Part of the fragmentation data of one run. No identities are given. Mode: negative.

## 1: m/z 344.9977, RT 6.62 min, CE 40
92.995   12, 116.995   12, 147.117   32, 190.994   17, 215.153   27, 215.180   41, 218.990   15, 228.988   33, 238.995   12, 240.992   17, 256.988   39, 264.988   70, 266.990   19, 276.988   51, 277.062   100, 278.984   40, 284.999   60, 296.995   26, 300.983   16, 304.993   67, 316.989   20, 324.999   91

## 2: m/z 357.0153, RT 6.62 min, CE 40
57.034   10, 92.995   13, 116.995   14, 154.991   10, 192.989   13, 202.993   11, 215.161   18, 228.990   15, 240.989   42, 248.997   15, 252.989   11, 257.005   11, 266.988   41, 268.982   39, 276.987   45, 288.989   35, 290.986   27, 296.996   58, 308.997   15, 313.276   17, 316.988   100, 336.989   92

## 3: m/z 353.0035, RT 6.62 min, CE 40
83.049   30, 120.962   15, 148.957   34, 178.993   10, 197.154   31, 213.186   42, 216.947   19, 216.989   46, 224.998   11, 226.995   14, 228.993   15, 248.997   10, 264.988   63, 266.986   100, 269.005   10, 284.996   33, 286.993   12, 292.990   58, 300.994   15, 304.989   17, 312.997   66, 332.990   84

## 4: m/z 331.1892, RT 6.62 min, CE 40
151.075   63, 152.083   15, 184.073   19, 204.992   10, 205.086   20, 207.100   29, 216.989   20, 231.100   16, 240.137   20, 240.989   15, 244.984   18, 250.992   21, 263.165   35, 264.993   11, 271.001   24, 285.149   33, 287.163   60, 290.991   85, 302.991   11, 310.996   41, 313.142   100, 313.180   17

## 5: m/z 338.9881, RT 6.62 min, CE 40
92.995   14, 108.991   13, 116.996   20, 170.989   14, 202.992   28, 204.992   19, 215.994   57, 223.002   14, 230.990   17, 232.988   16, 238.997   20, 240.993   17, 250.997   41, 252.993   21, 259.001   32, 271.003   20, 278.992   75, 288.995   16, 290.991   84, 298.999   70, 300.994   13, 318.988   100

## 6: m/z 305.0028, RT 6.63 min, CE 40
68.995   5, 118.965   13, 146.960   69, 154.993   6, 174.955   100, 178.992   18, 190.993   6, 214.996   20, 215.022   10, 216.989   29, 217.010   5, 218.988   5, 224.999   7, 228.992   7, 236.999   5, 244.987   26, 245.008   7, 256.982   10, 264.988   66, 276.994   6, 284.996   40, 287.168   4

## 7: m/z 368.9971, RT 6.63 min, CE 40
136.933   11, 164.926   35, 174.957   11, 204.991   11, 216.991   9, 232.986   10, 240.992   15, 252.989   22, 254.989   8, 268.988   15, 278.988   9, 280.988   13, 282.984   10, 288.994   31, 301.000   14, 302.991   10, 304.988   13, 308.996   28, 328.991   69, 340.990   9, 348.998   61, 368.999   100

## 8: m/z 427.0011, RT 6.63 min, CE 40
86.986   8, 112.984   36, 222.964   14, 238.996   10, 240.992   12, 252.993   17, 268.988   8, 288.993   9, 290.992   21, 300.985   17, 307.000   11, 318.987   25, 326.993   19, 338.994   18, 340.990   17, 346.991   35, 358.999   18, 359.284   11, 366.995   32, 387.003   42, 407.005   55, 427.006   100

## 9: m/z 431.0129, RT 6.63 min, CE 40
68.995   12, 92.995   12, 130.984   14, 158.977   42, 178.994   15, 216.991   13, 226.969   29, 247.001   17, 254.988   12, 264.994   26, 283.000   29, 302.991   40, 306.983   14, 314.987   14, 322.994   13, 330.989   36, 340.988   17, 342.985   16, 350.994   67, 370.991   61, 390.994   100, 411.002   81

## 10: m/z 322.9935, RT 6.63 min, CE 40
92.995   11, 116.996   10, 154.993   10, 166.994   14, 178.993   8, 214.992   21, 216.154   24, 216.989   62, 228.992   9, 232.986   8, 235.000   21, 242.990   12, 252.989   16, 254.990   32, 255.079   19, 262.992   34, 274.997   9, 277.061   22, 282.985   71, 283.010   21, 294.984   8, 302.992   100

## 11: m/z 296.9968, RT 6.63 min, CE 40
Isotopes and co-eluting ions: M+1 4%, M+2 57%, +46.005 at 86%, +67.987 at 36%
92.928   3, 116.995   2, 132.981   3, 134.062   3, 140.997   4, 149.009   7, 160.978   5, 178.995   4, 180.991   4, 188.999   2, 190.992   8, 209.005   4, 216.213   9, 226.996   4, 228.965   3, 228.989   39, 237.000   4, 248.996   22, 256.988   38, 264.989   4, 276.995   44, 296.996   100

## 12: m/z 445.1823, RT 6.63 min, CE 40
99.081   19, 104.953   15, 110.976   15, 112.984   100, 185.120   26, 209.118   37, 217.074   27, 217.100   19, 288.993   16, 290.990   24, 296.999   14, 300.987   19, 309.207   32, 324.995   19, 331.156   23, 331.192   57, 345.000   19, 364.993   45, 377.196   67, 384.990   31, 404.993   56, 425.005   51

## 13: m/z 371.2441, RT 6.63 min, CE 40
59.013   27, 178.994   5, 204.992   5, 214.995   8, 216.989   10, 240.992   5, 242.990   5, 244.987   6, 254.989   6, 262.998   9, 264.989   11, 266.991   10, 290.993   14, 302.992   25, 304.989   8, 310.995   12, 313.243   5, 322.998   6, 330.989   24, 331.017   7, 350.995   31, 371.244   100

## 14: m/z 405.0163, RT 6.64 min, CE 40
92.995   16, 204.991   12, 214.779   67, 214.805   30, 240.993   30, 254.990   19, 261.000   18, 268.987   13, 276.994   35, 278.991   35, 281.005   16, 290.990   22, 297.000   29, 298.998   13, 301.002   26, 304.990   33, 316.991   24, 324.997   64, 336.994   15, 344.993   54, 364.994   100, 385.001   85

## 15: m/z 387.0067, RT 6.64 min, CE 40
68.995   12, 112.986   27, 114.990   13, 214.769   29, 223.002   13, 240.989   33, 250.996   13, 252.993   15, 259.003   20, 266.989   13, 278.991   25, 286.999   22, 290.986   30, 298.997   15, 300.993   28, 306.990   31, 316.987   16, 318.989   20, 326.995   70, 341.113   17, 346.991   100, 366.993   92

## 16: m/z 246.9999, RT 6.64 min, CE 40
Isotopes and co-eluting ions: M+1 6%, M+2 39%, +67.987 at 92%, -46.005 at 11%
110.974   4, 116.995   2, 122.959   1, 128.996   2, 130.992   4, 132.991   1, 140.995   6, 150.953   4, 159.007   1, 176.998   2, 178.948   5, 178.992   34, 180.991   3, 187.002   1, 190.101   1, 198.998   23, 206.987   17, 207.006   2, 215.920   6, 215.944   2, 226.993   31, 247.000   100

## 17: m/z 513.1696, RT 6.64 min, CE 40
99.081   14, 104.953   14, 112.984   100, 185.120   19, 209.120   21, 240.931   13, 264.991   9, 290.990   11, 301.001   12, 309.211   26, 320.063   10, 329.006   10, 331.190   40, 349.005   10, 352.987   9, 377.195   62, 392.991   9, 412.996   12, 432.998   14, 453.001   21, 473.008   26, 493.014   24

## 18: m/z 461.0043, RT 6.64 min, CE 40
152.997   8, 226.996   10, 245.005   8, 252.992   9, 264.991   12, 300.979   18, 302.991   14, 312.995   15, 314.989   14, 332.998   12, 340.995   9, 347.155   42, 350.988   8, 352.990   24, 360.996   17, 380.994   26, 393.166   20, 400.996   33, 412.174   8, 420.991   32, 441.001   55, 460.999   100

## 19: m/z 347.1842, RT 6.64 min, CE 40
116.996   3, 190.994   3, 202.994   3, 215.090   15, 218.988   3, 230.988   3, 235.207   6, 238.991   6, 240.989   15, 259.001   4, 266.992   4, 278.984   15, 279.062   4, 286.998   6, 298.996   5, 300.990   4, 301.181   4, 303.194   9, 306.986   30, 319.193   5, 326.993   24, 347.188   100

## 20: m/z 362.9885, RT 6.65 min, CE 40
114.989   15, 130.983   43, 158.978   87, 170.989   14, 178.994   13, 190.995   16, 213.940   57, 213.966   19, 226.969   44, 226.996   15, 228.990   23, 256.983   28, 262.993   23, 266.990   21, 274.998   14, 283.000   32, 294.988   15, 300.984   20, 302.992   100, 314.992   29, 322.991   96, 342.996   82

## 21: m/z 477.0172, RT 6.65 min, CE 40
78.072   9, 78.958   13, 113.855   9, 214.043   78, 214.069   60, 276.988   10, 290.989   14, 301.010   22, 302.990   17, 326.985   11, 332.999   13, 336.997   10, 348.994   13, 350.995   14, 356.995   17, 376.994   30, 388.989   12, 396.998   38, 416.999   35, 436.991   44, 456.996   45, 477.018   100

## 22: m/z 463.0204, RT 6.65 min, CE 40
102.949   47, 146.940   52, 152.996   49, 190.930   44, 214.027   70, 214.067   79, 290.989   33, 300.984   45, 306.985   24, 314.991   27, 318.984   31, 326.989   40, 334.999   33, 338.990   30, 342.984   32, 352.993   23, 354.987   32, 362.996   53, 382.999   60, 402.994   100, 423.000   98, 443.003   94

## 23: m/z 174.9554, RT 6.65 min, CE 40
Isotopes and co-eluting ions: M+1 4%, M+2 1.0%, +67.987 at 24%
118.965   32, 146.960   100, 160.976   4, 174.955   16

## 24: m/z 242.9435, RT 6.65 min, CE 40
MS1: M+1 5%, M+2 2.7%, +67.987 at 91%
118.965   15, 146.960   70, 160.976   3, 174.955   100, 194.986   2, 202.993   5, 223.001   4

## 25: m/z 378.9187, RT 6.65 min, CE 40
99.081   4, 118.965   5, 146.960   48, 171.102   5, 174.955   100, 186.121   3, 209.118   3, 210.121   4, 218.085   4, 242.944   26, 252.990   4, 290.984   10, 293.212   6, 298.995   3, 310.211   8, 311.223   29, 315.194   6, 318.979   11, 332.192   11, 333.204   7, 338.984   14, 358.992   11

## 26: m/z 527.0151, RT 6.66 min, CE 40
73.070   17, 99.962   18, 112.986   16, 252.993   17, 290.992   21, 296.999   20, 300.985   37, 314.992   21, 320.135   21, 343.019   20, 350.991   19, 371.973   16, 376.992   17, 378.996   21, 382.995   20, 402.999   21, 426.989   38, 446.995   25, 467.008   30, 487.002   38, 507.015   52, 527.022   100

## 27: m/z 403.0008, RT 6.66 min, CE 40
178.995   6, 214.994   6, 216.991   7, 226.996   11, 228.992   7, 247.002   7, 254.988   9, 264.994   8, 266.991   21, 274.996   8, 276.995   12, 278.990   11, 300.977   7, 301.016   8, 302.994   13, 314.993   24, 316.990   18, 323.001   17, 342.990   32, 362.998   35, 383.000   46, 403.000   100

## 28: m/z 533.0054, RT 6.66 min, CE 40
59.013   13, 112.986   12, 214.805   100, 214.830   35, 252.991   15, 288.992   25, 300.987   45, 308.998   17, 329.004   24, 336.236   12, 340.989   23, 349.010   13, 369.021   16, 408.986   11, 412.999   16, 433.000   14, 473.004   26, 492.995   22, 513.000   27

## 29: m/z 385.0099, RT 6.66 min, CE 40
112.985   100, 180.972   16, 248.961   14, 276.988   3, 278.985   4, 324.997   4, 344.991   4, 364.994   7

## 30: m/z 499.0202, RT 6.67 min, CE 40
92.995   15, 158.979   28, 213.752   23, 213.788   87, 213.829   29, 226.969   22, 287.836   14, 290.990   20, 300.962   16, 301.003   28, 314.991   38, 326.993   19, 328.986   15, 334.997   29, 355.003   21, 371.000   15, 399.001   16, 418.999   19, 438.998   42, 459.005   45, 479.008   56, 499.021   100

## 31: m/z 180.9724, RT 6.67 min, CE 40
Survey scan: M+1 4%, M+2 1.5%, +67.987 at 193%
59.013   3, 68.995   3, 71.013   3, 89.023   4, 101.023   4, 112.984   100, 132.989   2, 161.001   3, 166.026   2

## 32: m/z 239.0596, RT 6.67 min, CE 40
74.990   6, 91.021   8, 101.060   2, 102.956   21, 139.039   4, 149.008   3, 154.063   11, 167.143   3, 190.994   7, 195.139   40, 199.002   2, 218.987   8, 222.993   3, 223.005   4, 223.028   100, 239.063   3

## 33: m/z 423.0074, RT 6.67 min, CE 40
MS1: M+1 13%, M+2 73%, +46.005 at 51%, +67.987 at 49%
92.995   7, 218.984   8, 226.995   7, 254.987   6, 264.993   12, 266.988   7, 274.997   9, 278.991   15, 295.003   7, 296.997   7, 298.997   14, 300.971   7, 314.993   28, 316.987   10, 323.001   8, 334.997   13, 342.989   30, 355.255   11, 362.995   34, 382.992   37, 403.001   45, 423.008   100

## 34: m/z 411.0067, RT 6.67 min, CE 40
68.995   14, 214.994   11, 215.162   63, 215.189   15, 226.995   12, 247.002   15, 252.992   11, 264.993   28, 274.997   10, 278.990   15, 290.992   13, 300.983   19, 302.992   53, 306.985   11, 310.998   12, 314.988   13, 322.995   13, 330.989   56, 342.988   18, 350.995   89, 370.991   71, 391.000   100

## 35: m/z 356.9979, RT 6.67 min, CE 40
92.995   11, 112.985   8, 116.996   15, 202.994   15, 204.990   8, 228.991   11, 240.989   37, 249.000   11, 252.991   9, 257.009   9, 266.986   36, 268.988   34, 276.993   37, 288.988   27, 290.984   30, 296.996   49, 301.001   17, 308.999   13, 316.990   85, 328.987   8, 336.999   81, 356.997   100

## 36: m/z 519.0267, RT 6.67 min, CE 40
59.013   11, 110.976   25, 116.996   13, 215.085   13, 215.274   100, 228.991   17, 246.939   14, 278.989   13, 301.006   23, 314.993   38, 328.989   17, 334.999   32, 350.993   13, 355.002   26, 375.011   22, 378.990   12, 398.996   13, 439.006   16, 458.998   35, 461.893   13, 479.011   36, 499.012   45

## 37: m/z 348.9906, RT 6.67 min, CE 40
92.996   11, 108.990   10, 116.996   9, 142.993   9, 175.039   22, 196.986   12, 202.994   10, 213.888   71, 213.913   11, 216.992   15, 240.993   33, 242.986   31, 252.992   17, 264.994   10, 268.989   35, 278.986   9, 280.987   11, 282.985   15, 288.995   72, 300.985   16, 308.996   54, 328.992   100

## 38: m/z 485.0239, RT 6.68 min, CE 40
57.034   36, 68.995   22, 92.995   23, 216.992   27, 240.991   22, 272.999   20, 290.990   37, 301.002   59, 303.282   23, 316.989   21, 320.998   25, 324.995   21, 340.984   43, 345.000   35, 356.996   31, 358.995   20, 376.995   27, 384.995   40, 404.984   42, 424.997   65, 445.004   81, 465.008   100

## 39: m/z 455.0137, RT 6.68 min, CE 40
112.986   24, 154.994   9, 214.934   100, 216.992   10, 240.992   13, 259.002   10, 266.990   16, 278.989   14, 288.993   12, 290.986   35, 300.991   27, 310.997   23, 326.992   25, 328.986   17, 331.005   17, 334.997   10, 354.990   27, 374.997   39, 394.991   41, 414.935   12, 414.999   46, 434.997   50

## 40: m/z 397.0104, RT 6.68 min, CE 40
68.995   15, 92.995   13, 112.985   15, 214.045   100, 238.996   15, 240.989   44, 248.998   14, 252.993   13, 268.988   27, 287.985   15, 288.988   47, 290.986   89, 300.979   19, 309.000   22, 316.993   38, 328.991   41, 329.173   32, 329.236   14, 336.997   64, 349.000   13, 356.989   92, 376.994   88

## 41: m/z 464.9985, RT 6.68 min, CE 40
78.958   16, 92.995   14, 152.995   17, 214.956   100, 240.992   14, 252.993   16, 266.991   13, 288.994   17, 290.990   14, 301.002   15, 316.989   15, 320.999   14, 324.995   13, 326.991   15, 340.990   17, 345.001   18, 364.995   35, 376.989   20, 384.990   29, 405.001   40, 424.991   42, 444.998   72

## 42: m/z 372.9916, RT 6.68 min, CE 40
116.995   12, 146.960   29, 174.956   40, 208.976   38, 213.802   42, 213.828   38, 216.989   27, 225.008   42, 226.996   12, 228.992   13, 264.989   50, 266.986   68, 285.000   20, 292.983   47, 300.996   23, 302.991   17, 304.915   34, 304.991   15, 312.996   51, 332.992   61, 352.994   85, 357.014   100

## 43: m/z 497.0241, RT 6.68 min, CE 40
89.024   13, 157.013   12, 213.769   9, 213.794   100, 220.148   8, 221.157   16, 236.107   12, 264.994   9, 290.989   7, 292.990   8, 293.179   14, 300.987   27, 302.991   7, 326.991   10, 361.169   23, 376.989   11, 386.129   7, 396.999   20, 416.996   15, 437.008   23, 457.007   20, 477.001   16

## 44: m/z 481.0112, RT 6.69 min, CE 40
94.995   9, 112.985   11, 233.006   9, 240.991   12, 252.991   10, 255.235   14, 276.994   10, 296.999   12, 300.992   47, 312.994   16, 314.992   11, 333.000   11, 352.989   18, 360.997   14, 380.991   17, 396.997   9, 401.004   29, 420.996   20, 423.761   10, 440.999   34, 460.998   45, 481.012   100

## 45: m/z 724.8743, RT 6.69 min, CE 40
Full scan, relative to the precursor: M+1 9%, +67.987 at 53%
196.939   6, 214.222   100, 228.240   7, 300.981   22, 384.962   7

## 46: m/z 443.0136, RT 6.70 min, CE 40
102.956   100, 112.984   77, 137.097   36, 170.946   22, 214.208   71, 214.234   56, 223.136   19, 238.933   42, 240.992   13, 245.119   13, 276.994   14, 300.970   24, 301.012   14, 307.194   19, 314.993   36, 329.174   68, 334.994   15, 342.989   42, 362.996   53, 382.993   55, 402.996   58, 423.004   67

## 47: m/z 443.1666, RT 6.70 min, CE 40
102.956   92, 112.984   82, 137.098   33, 170.945   18, 214.202   52, 214.239   25, 223.136   23, 238.932   49, 245.118   22, 266.990   16, 290.989   19, 295.002   15, 307.195   30, 314.990   26, 329.173   100, 342.981   38, 362.996   48, 375.185   17, 382.993   48, 402.930   16, 402.996   65, 422.993   76

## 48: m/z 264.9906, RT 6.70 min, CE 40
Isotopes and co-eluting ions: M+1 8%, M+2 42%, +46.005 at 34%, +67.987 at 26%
96.959   25, 112.986   2, 116.996   2, 128.996   3, 154.994   2, 166.993   2, 176.997   2, 178.992   15, 194.990   2, 197.004   3, 197.154   4, 204.993   2, 214.759   3, 214.995   2, 216.967   1, 216.989   46, 221.157   1, 224.999   3, 237.150   2, 244.983   31, 245.015   1, 264.989   100

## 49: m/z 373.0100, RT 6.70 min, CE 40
146.961   30, 174.955   39, 208.976   25, 215.018   55, 216.989   37, 225.008   50, 226.994   11, 228.993   13, 264.989   54, 266.986   78, 282.999   11, 285.000   17, 286.998   21, 292.990   39, 300.978   11, 304.914   34, 304.989   17, 312.996   47, 324.996   15, 332.998   61, 352.994   89, 357.014   100

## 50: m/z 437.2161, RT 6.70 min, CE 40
164.926   11, 174.957   7, 215.214   11, 215.241   16, 225.150   11, 240.992   8, 252.992   7, 288.994   8, 290.984   12, 293.003   6, 300.996   11, 309.000   10, 326.989   6, 336.998   13, 345.141   6, 356.990   17, 369.228   75, 376.994   21, 391.144   31, 396.992   28, 416.993   26, 437.216   100

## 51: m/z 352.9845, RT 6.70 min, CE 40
108.991   13, 116.996   10, 120.962   14, 148.957   42, 192.991   14, 204.990   10, 214.893   11, 214.919   54, 216.945   14, 216.989   41, 224.999   10, 228.992   11, 236.981   15, 264.989   56, 266.986   88, 282.982   10, 284.997   24, 292.983   50, 302.991   15, 304.989   26, 312.996   55, 332.988   100

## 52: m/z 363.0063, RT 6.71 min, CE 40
114.988   16, 130.982   42, 158.978   100, 178.994   15, 213.837   14, 213.862   65, 226.968   47, 226.995   14, 228.989   21, 256.988   17, 262.997   20, 266.990   15, 274.997   17, 276.993   15, 278.990   14, 283.000   24, 294.988   18, 300.997   23, 302.991   84, 314.993   26, 322.992   91, 342.994   75

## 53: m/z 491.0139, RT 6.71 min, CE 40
213.795   21, 213.833   100, 213.873   61, 218.985   24, 252.991   19, 264.987   20, 266.990   23, 276.991   25, 300.995   46, 307.000   23, 314.988   33, 343.001   19, 347.015   21, 366.983   36, 382.998   24, 386.991   20, 390.994   32, 410.994   20, 422.994   23, 430.999   64, 450.996   53, 471.007   68

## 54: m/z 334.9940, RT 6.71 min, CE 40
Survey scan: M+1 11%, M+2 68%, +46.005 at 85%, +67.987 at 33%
108.991   7, 116.995   7, 154.993   6, 170.989   6, 178.994   13, 199.001   6, 216.988   18, 226.992   16, 228.989   42, 238.995   6, 240.991   7, 244.987   9, 246.999   17, 249.000   13, 254.988   7, 264.993   12, 266.985   62, 269.006   7, 274.993   28, 294.987   53, 300.992   13, 314.993   100

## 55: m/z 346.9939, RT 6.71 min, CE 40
92.996   4, 116.996   5, 180.990   5, 190.994   5, 202.994   4, 228.992   5, 230.988   7, 238.996   9, 240.989   25, 256.986   5, 259.002   7, 266.990   5, 276.992   5, 278.991   26, 280.988   10, 286.999   12, 298.998   9, 300.990   5, 303.198   4, 306.987   52, 326.994   51, 346.992   100

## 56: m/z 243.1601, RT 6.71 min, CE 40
118.965   16, 146.960   74, 160.976   2, 174.955   100, 181.159   6, 194.987   2, 202.992   4, 223.002   3, 225.149   12, 243.160   22

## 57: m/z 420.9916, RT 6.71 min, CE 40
108.990   15, 148.956   73, 214.963   100, 216.946   19, 216.991   15, 228.991   14, 264.994   33, 266.989   18, 284.936   29, 290.990   15, 292.991   25, 300.995   52, 302.990   17, 312.996   26, 314.989   16, 321.001   33, 332.996   18, 340.994   65, 352.989   33, 361.002   40, 380.996   54, 401.003   73

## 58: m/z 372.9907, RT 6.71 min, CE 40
146.960   34, 174.955   47, 192.992   22, 208.976   34, 216.989   40, 225.008   48, 228.992   16, 240.993   13, 264.988   55, 266.986   86, 284.997   24, 286.997   17, 292.989   37, 300.987   22, 302.989   12, 304.914   36, 304.991   17, 312.996   65, 332.995   59, 352.994   100, 357.014   93, 358.999   12

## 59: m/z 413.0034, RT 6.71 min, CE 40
116.996   8, 168.989   31, 214.001   39, 214.027   20, 218.988   9, 228.992   12, 240.992   10, 256.985   8, 264.993   14, 278.990   10, 292.989   11, 301.002   16, 306.987   15, 312.996   21, 324.995   11, 332.996   26, 344.994   11, 352.992   45, 368.979   24, 372.989   45, 392.996   44, 413.003   100

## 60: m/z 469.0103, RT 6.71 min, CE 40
112.986   28, 214.033   100, 214.059   37, 264.992   20, 265.146   26, 266.990   11, 284.998   20, 300.991   54, 305.005   21, 312.994   11, 314.989   12, 338.991   13, 340.990   13, 348.992   17, 352.988   14, 362.992   13, 364.985   16, 368.993   31, 388.996   37, 408.993   50, 428.996   48, 449.003   61

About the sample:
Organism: Triticum aestivum
Acquired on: Thermo Q Exactive HF-X Orbitrap
Extract: 80% methanol
Strain: Zhengmai 7698
Method: negative polarity, C18
Material: grain
Sample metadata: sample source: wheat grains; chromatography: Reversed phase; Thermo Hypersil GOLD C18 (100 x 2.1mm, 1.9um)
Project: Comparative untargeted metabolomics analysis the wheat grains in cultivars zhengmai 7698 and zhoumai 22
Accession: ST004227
